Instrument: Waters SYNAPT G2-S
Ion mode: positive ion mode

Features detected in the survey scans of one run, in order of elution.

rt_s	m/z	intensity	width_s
1107	224.1639	6.8e2	97
1107	280.1899	6.4e2	125
1107	831.6795	5.9e2	25
1107	220.1694	5.6e2	211
1107	521.1331	5.4e2	122
1107	178.1200	5.3e2	32
1107	476.3046	5.0e2	28
1107	238.1794	4.9e2	170
1107	824.7761	4.8e2	52
1107	401.2355	3.8e2	77
1107	328.2056	3.8e2	21
1107	628.4926	3.6e2	20
1107	764.5363	3.6e2	32
1107	457.2660	3.5e2	24
1107	223.0278	3.1e2	49
1107	121.1015	2.9e2	80
1107	482.4025	2.6e2	32
1112	459.4732	9.5e2	105
1112	848.7610	8.6e2	98
1112	239.1491	8.2e2	142
1112	234.1848	7.4e2	146
1112	199.1818	7.3e2	45
1112	837.7559	6.5e2	73
1112	118.0651	5.3e2	149
1112	239.1752	3.6e2	50
1112	318.2785	3.6e2	28
1112	418.0335	3.3e2	49
1112	829.2614	2.8e2	28
1115	182.1903	9.1e2	130
1115	836.7631	6.7e2	167
1115	499.1503	5.9e2	73
1115	782.7110	5.6e2	53
1115	211.1801	5.6e2	42
1115	184.1809	4.7e2	101
1115	577.1210	4.1e2	65
1115	849.7535	3.8e2	44
1115	210.1753	3.7e2	33
1115	125.0822	3.3e2	82
1119	368.4240	1.2e3	304
1119	327.0772	1.0e3	231
